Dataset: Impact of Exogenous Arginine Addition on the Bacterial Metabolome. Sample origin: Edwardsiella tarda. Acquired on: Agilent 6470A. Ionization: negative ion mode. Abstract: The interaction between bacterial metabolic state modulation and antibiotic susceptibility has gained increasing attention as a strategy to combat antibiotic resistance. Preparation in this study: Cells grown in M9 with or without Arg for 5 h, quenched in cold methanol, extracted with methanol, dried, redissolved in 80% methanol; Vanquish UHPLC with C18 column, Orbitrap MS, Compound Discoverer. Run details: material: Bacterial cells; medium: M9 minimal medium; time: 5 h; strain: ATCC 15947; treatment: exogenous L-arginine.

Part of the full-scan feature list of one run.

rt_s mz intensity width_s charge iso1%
24 112.0108 6.4e5 15 - -
24 113.0343 6.0e5 15 - -
24 154.9975 1.4e6 15 - -
25 156.0417 1.8e6 17 - -
25 175.0236 1.4e6 17 1 6
25 215.0189 5.4e5 15 - -
26 125.9947 2.8e6 17 - -
26 145.0494 2.7e6 17 - -
26 145.0130 2.2e6 17 - -
26 172.0367 1.4e6 15 - -
26 158.0209 1.1e6 17 - -
26 109.9996 7.8e5 15 - -
26 188.0317 7.1e5 15 - -
26 203.0189 6.9e5 31 - -
26 126.0548 6.5e5 15 - -
26 130.0496 5.7e5 29 - -
26 180.0293 5.3e5 15 - -
26 174.0157 5.1e5 15 - -
26 149.0442 5.0e5 15 - -
26 112.0503 4.5e5 15 - -
26 124.0153 1.8e6 17 1 7
26 112.0391 1.3e6 15 - -
26 130.0258 1.2e6 15 - -
26 115.0751 6.7e5 15 - -
26 127.0751 5.4e5 15 - -
27 144.0051 1.1e6 17 - -
27 130.9973 6.8e5 15 - -
27 227.2009 6.4e5 16 - -
27 146.0208 5.6e5 14 - -
27 140.9817 4.7e5 16 - -
28 108.0204 1.7e6 17 - -
28 154.0260 1.1e6 15 - -
29 252.0849 5.4e5 14 - -
29 103.0023 4.9e5 14 - -
30 212.0742 4.5e5 15 - -
30 145.9617 9.1e5 11 - -
31 124.0391 6.8e5 15 - -
31 141.0908 5.0e5 15 - -
31 126.9633 7.2e5 12 - -
31 114.0547 6.0e5 15 - -
32 255.2325 8.5e5 15 1 17
32 112.0027 7.3e5 18 - -
34 628.7205 3.0e6 1 1 23
34 626.6486 2.9e6 1 1 28
34 410.8039 2.8e6 1 - -
34 464.2774 2.5e6 1 - -
34 550.7278 2.4e6 1 - -
34 770.5846 1.8e6 1 1 74
34 686.6712 1.7e6 1 - -
34 846.5820 1.5e6 1 - -
34 624.6535 1.1e6 1 - -
34 512.7078 9.3e5 1 - -
34 644.6598 9.3e5 2 - -
34 452.7976 9.1e5 1 - -
34 627.7231 9.0e5 1 - -
34 654.6458 8.3e5 2 - -
34 404.7974 8.0e5 2 - -
34 584.6388 5.9e5 1 - -
34 421.7966 3.9e6 3 1 10
34 353.8474 3.8e6 1 - -
34 918.5118 3.7e6 1 1 30
34 772.5802 3.6e6 1 1 29
34 280.8685 3.4e6 2 - -
34 670.6603 2.7e6 1 - -
34 312.8591 2.6e6 2 - -
34 376.8508 2.6e6 7 - -
34 698.6543 2.5e6 1 - -
34 325.8531 2.5e6 1 - -
34 538.7459 2.5e6 2 - -
34 394.7925 2.4e6 1 - -
34 551.7274 2.4e6 1 - -
34 479.7106 2.2e6 2 1 20
34 699.6511 2.2e6 1 - -
34 502.7605 2.2e6 4 1 21
34 658.6392 2.1e6 1 - -
34 412.7833 2.1e6 1 1 36
34 364.7980 2.1e6 1 - -
34 395.7793 1.9e6 2 - -
34 671.6555 1.9e6 1 - -
34 541.7109 1.8e6 2 - -
34 251.0767 1.7e6 5 - -
34 768.6379 1.7e6 1 - -
34 456.7548 1.6e6 2 1 39
34 916.5170 1.6e6 1 1 63
34 339.8576 1.6e6 2 - -
34 333.8579 1.5e6 1 - -
34 479.7965 1.4e6 1 - -
34 451.7903 1.4e6 4 1 40
34 492.7705 1.4e6 6 - -
34 620.7112 1.4e6 2 - -
34 441.7859 1.4e6 3 - -
34 704.6481 1.4e6 1 - -
34 496.7881 1.4e6 3 1 29
34 676.6516 1.3e6 1 - -
34 625.6409 1.3e6 1 - -
34 362.7833 1.3e6 2 - -
34 475.7797 1.2e6 4 - -
34 684.6766 1.2e6 1 - -
34 311.8614 1.2e6 1 - -
34 422.7861 1.2e6 2 - -
34 338.8398 1.2e6 6 - -
34 612.7457 1.2e6 1 - -
34 458.7891 1.2e6 1 - -
34 338.8733 1.1e6 1 - -
34 265.0562 1.1e6 4 - -
34 324.8803 1.1e6 1 - -
34 237.0610 1.1e6 16 - -
34 368.7932 1.0e6 1 - -
34 525.7162 1.0e6 2 - -
34 621.7104 9.9e5 3 - -
34 435.8117 9.5e5 2 - -
34 453.8222 9.2e5 3 - -
34 817.5784 8.9e5 1 1 81
34 667.6525 8.8e5 2 - -
34 138.6797 8.8e5 1 - -
34 328.8348 8.7e5 1 - -
34 804.5705 8.4e5 1 - -
34 669.6542 8.0e5 2 - -
34 419.8023 7.8e5 3 - -
34 466.7940 7.5e5 3 - -
34 718.6611 7.5e5 1 - -
34 840.5682 7.5e5 1 - -
34 656.6441 7.4e5 2 - -
34 102.1969 7.4e5 1 - -
34 207.0501 7.4e5 7 - -
34 478.7969 7.2e5 1 - -
34 465.8209 7.2e5 2 - -
34 570.7130 7.1e5 2 - -
34 194.9042 6.9e5 3 - -
34 567.7266 6.9e5 2 - -
34 494.7895 6.8e5 2 - -
34 120.6971 6.7e5 1 - -
34 464.8202 6.4e5 3 - -
34 730.5702 6.3e5 1 - -
34 534.8035 6.2e5 4 - -
34 420.7876 5.9e5 2 - -
34 224.7736 5.9e5 2 - -
34 339.8382 5.8e5 10 - -
34 848.5812 5.8e5 1 - -
34 562.7119 5.8e5 1 - -
34 450.2622 5.7e5 1 - -
34 694.6364 5.7e5 2 - -
34 776.5766 5.7e5 1 - -
34 477.7156 5.7e5 1 - -
34 629.6362 5.7e5 2 - -
34 766.6434 5.6e5 1 - -
34 586.7109 5.5e5 1 - -
34 660.6389 5.4e5 1 - -
34 986.4987 5.3e5 1 - -
34 716.6462 5.1e5 2 - -
34 542.6942 5.0e5 7 - -
34 598.7197 4.9e5 1 - -
34 435.9569 4.9e5 3 - -
34 632.7178 4.8e5 1 - -
34 522.7711 4.6e5 7 - -
34 544.6901 2.0e6 6 1 21
34 398.7593 2.0e6 7 - -
34 439.8066 1.7e6 4 - -
34 469.7808 1.5e6 4 1 28
34 660.7094 1.5e6 2 - -
34 455.7853 1.5e6 4 - -
34 586.6874 1.4e6 2 1 28
34 324.8580 1.4e6 5 - -
34 615.7119 1.3e6 3 - -
34 325.8326 1.3e6 10 - -
34 384.8455 1.3e6 7 - -
34 474.7605 1.2e6 7 - -
34 312.8409 1.1e6 7 - -
34 350.8571 1.1e6 4 - -
34 232.9307 9.6e5 36 - -
34 732.6207 8.3e5 2 - -
34 703.6395 8.3e5 1 - -
34 358.8463 7.7e5 7 - -
34 162.9324 6.9e5 16 - -
34 597.7204 6.4e5 2 - -
34 485.7685 5.6e5 3 - -
34 229.9367 5.2e5 36 - -
34 536.7502 5.1e5 3 - -
34 656.6803 5.0e5 3 - -
34 584.6946 4.9e5 2 - -
34 537.7170 4.8e5 2 - -
34 566.7204 4.6e5 2 - -
34 497.8125 4.6e5 3 - -
34 238.9149 4.5e5 2 - -
34 770.6375 4.5e5 3 - -
34 486.7653 3.0e6 6 1 17
34 599.7167 2.4e6 3 1 32
34 472.7593 2.1e6 7 - -
34 474.7805 1.8e6 5 - -
34 300.8313 1.4e6 9 - -
34 324.8341 1.3e6 9 - -
34 618.7638 6.3e5 7 - -
34 434.8043 5.5e5 9 - -
34 626.7015 5.1e5 3 - -
34 186.9331 5.1e5 33 - -
34 463.7667 4.9e5 6 - -
35 328.8261 3.0e6 11 - -
35 305.8604 2.7e6 34 - -
35 385.8443 8.8e5 8 - -
35 349.8666 3.3e6 13 - -
35 320.8637 1.2e6 10 - -
35 151.9402 1.1e6 15 - -
35 400.7563 6.6e5 8 - -
35 521.7731 1.4e6 25 - -
35 654.6777 5.4e5 7 - -
35 667.7046 4.8e5 6 - -
35 402.8504 6.0e5 10 - -
36 174.9325 2.6e6 15 - -
36 204.9433 1.5e6 10 - -
36 430.0108 9.9e5 33 - -
36 466.7466 6.5e5 9 - -
36 190.1410 5.0e5 9 - -
36 191.7197 5.0e5 9 - -
37 190.9189 1.4e6 8 - -
37 256.9203 5.9e5 17 - -
37 196.8840 8.0e5 15 - -
37 376.8122 6.2e5 11 - -
37 252.8290 5.9e5 9 - -
37 417.8541 5.9e5 15 - -
38 408.8220 1.4e6 13 1 17
38 472.8329 1.3e6 12 - -
39 362.8750 1.5e6 40 - -
39 330.8069 5.3e5 12 - -
39 394.8166 4.6e5 12 - -
40 403.5551 1.6e6 8 2 29
40 326.9028 1.3e6 29 - -
40 316.8005 1.1e6 11 - -
40 318.7975 6.4e5 11 - -
40 197.8889 1.1e6 14 - -
40 178.9033 8.6e5 20 - -
41 126.8797 1.6e6 21 - -
41 138.9056 1.5e6 19 - -
41 128.8768 1.1e6 22 - -
41 190.9737 8.8e5 7 - -
42 170.8698 2.8e6 26 - -
42 127.0025 5.5e5 36 - -
45 172.8669 1.9e6 26 - -
45 362.7832 1.1e6 18 1 22
45 248.8867 7.3e5 26 - -
45 443.7569 7.0e5 24 - -
46 330.8258 5.7e5 23 - -
46 294.8302 7.5e5 30 - -
46 179.9018 5.1e5 32 - -
47 190.9778 6.7e5 12 - -
48 159.8857 4.8e5 29 - -
48 290.8535 2.8e6 30 1 15
48 358.8405 4.9e5 27 - -
51 230.7658 4.5e5 24 - -
52 357.8383 6.7e5 34 - -
53 232.7634 7.6e5 24 - -
54 234.7609 5.2e5 23 - -
55 297.8268 2.2e6 36 - -
56 523.7736 5.0e5 26 - -
56 138.8589 9.4e5 38 - -
57 385.8325 5.9e5 31 - -
57 116.9039 5.0e5 15 - -
57 274.8586 7.3e5 36 - -
59 105.0180 3.0e6 50 - -
59 146.9223 1.8e6 53 - -
60 194.9234 2.8e6 54 - -
60 116.9516 5.1e5 6 - -
61 500.7841 7.7e5 28 - -
61 116.9038 5.9e5 13 - -
61 457.7833 5.1e5 30 - -
61 218.8530 5.0e5 28 - -
63 118.9255 1.3e6 21 - -
64 379.7865 4.6e5 29 - -
65 348.8587 1.8e6 35 - -
65 311.8515 1.5e6 31 - -
65 356.8302 1.3e6 24 - -
65 350.8576 9.1e5 75 - -
65 353.8551 6.3e5 26 - -
65 118.9313 4.6e5 14 - -
66 309.8560 3.9e6 32 - -
68 275.9057 1.3e6 5 - -
68 437.8133 1.3e6 6 - -
68 482.8110 7.3e5 6 - -
68 130.9824 6.2e5 5 - -
68 226.9653 5.4e5 10 - -
68 306.9086 5.1e5 5 - -
68 339.8562 4.6e5 7 - -
68 468.8161 4.5e5 5 - -
68 466.8161 4.5e5 5 - -
68 365.8835 2.9e6 7 1 8
68 164.9263 2.8e6 6 - -
68 304.9144 2.5e6 4 - -
68 242.9430 2.4e6 10 - -
68 193.9259 2.1e6 5 - -
68 146.9600 2.1e6 7 - -
68 291.8833 2.1e6 7 - -
68 246.8859 1.8e6 5 - -
68 288.9361 1.3e6 4 1 16
68 310.8546 1.1e6 5 1 26
68 170.8323 1.1e6 5 - -
68 166.9233 9.0e5 7 - -
68 324.8814 8.3e5 5 - -
68 149.9357 7.7e5 5 - -
68 204.9660 7.6e5 6 - -
68 388.8732 7.4e5 9 - -
68 168.8352 7.0e5 5 - -
68 148.9486 5.9e5 5 - -
68 323.8840 5.8e5 4 - -
68 359.8705 5.7e5 10 - -
68 421.8406 5.4e5 5 - -
68 172.8292 5.4e5 5 - -
68 439.8137 5.3e5 6 - -
68 450.8436 4.8e5 4 - -
68 234.9766 4.5e5 5 - -
69 178.9480 9.4e5 5 - -
69 369.8604 5.1e5 6 - -
69 337.8882 4.8e5 6 - -
70 116.9322 7.3e5 21 - -
71 378.7780 6.0e5 25 - -
72 116.9514 5.6e5 4 - -
73 205.9352 2.4e6 136 - -
73 152.9774 1.1e6 7 - -
73 424.8176 6.0e5 8 - -
73 141.9113 9.6e5 27 - -
73 329.8378 9.2e5 7 - -
73 159.8927 8.5e5 111 - -
73 211.9173 8.1e5 11 - -
73 161.8929 5.8e5 74 - -
73 188.8869 5.7e5 38 - -
73 158.8921 5.1e5 66 - -
73 379.8383 4.8e5 5 - -
73 472.8330 4.6e5 4 - -
74 233.9302 3.2e6 133 1 5
74 326.9028 2.8e6 4 - -
74 375.8429 2.5e6 7 - -
74 371.9004 2.4e6 4 - -
74 420.8406 2.4e6 7 - -
74 303.9131 2.4e6 6 - -
74 248.9600 2.3e6 4 - -
74 260.9159 2.3e6 6 - -
74 275.9182 2.1e6 6 - -
74 184.9151 1.6e6 7 - -
74 394.8894 1.5e6 4 - -
74 328.9032 1.4e6 4 - -
74 443.8303 1.3e6 4 - -
74 377.8434 1.2e6 6 - -
74 299.9185 1.1e6 7 - -
74 488.8277 1.0e6 4 - -
74 416.8460 9.1e5 6 - -
74 316.9473 9.1e5 3 - -
74 310.9305 8.9e5 5 - -
74 262.9114 8.7e5 7 - -
74 190.8876 8.6e5 55 - -
74 445.8310 6.6e5 4 - -
74 392.8460 6.3e5 7 - -
74 396.8904 6.1e5 3 - -
74 297.9002 5.5e5 4 - -
74 264.9342 5.3e5 3 - -
74 154.0610 5.3e5 4 - -
74 187.8880 5.2e5 39 - -
74 342.8768 5.0e5 3 - -
74 343.9055 5.0e5 4 - -
74 330.8986 4.9e5 4 - -
74 184.8889 4.7e5 39 - -
74 387.8748 4.6e5 4 - -
74 209.9261 2.5e6 25 - -
74 206.9720 2.5e6 7 - -
74 179.9353 2.1e6 45 - -
74 162.8923 1.4e6 68 - -
74 142.9949 9.9e5 6 - -
74 160.8916 9.7e5 71 - -
74 156.8937 8.6e5 86 - -
74 173.0057 8.2e5 5 - -
74 439.8878 6.2e5 4 - -
74 164.8943 5.7e5 42 - -
74 208.9305 5.3e5 28 - -
74 247.9232 4.6e5 6 - -
75 199.8984 3.5e6 11 - -
75 173.1034 1.9e6 4 - -
75 223.9013 1.2e6 12 - -
75 154.9730 8.4e5 6 - -
75 163.9403 6.6e5 93 - -
75 181.9310 6.3e5 8 - -
75 195.9063 5.8e5 11 - -
75 123.9007 4.7e5 16 - -
75 241.0910 4.5e5 3 - -
77 189.8696 3.1e6 11 - -
77 219.8619 2.4e6 11 - -
77 140.0106 2.0e6 5 - -
77 191.8659 9.3e5 10 - -
77 104.0340 7.7e5 4 - -
77 282.0357 6.5e5 4 - -
77 201.8885 4.6e5 13 - -
77 125.8719 2.4e6 11 - -
77 127.8689 1.5e6 13 - -
77 172.9569 1.1e6 5 - -
77 124.8900 9.8e5 12 - -
77 312.9652 8.2e5 5 - -
77 313.9735 7.6e5 5 - -
77 161.8560 7.4e5 10 - -
77 365.8140 4.6e5 15 - -
78 257.8188 3.4e6 5 - -
78 255.8218 3.4e6 5 - -
78 102.9555 1.6e6 12 - -
78 124.8933 1.6e6 11 - -
78 267.8477 1.5e6 6 - -
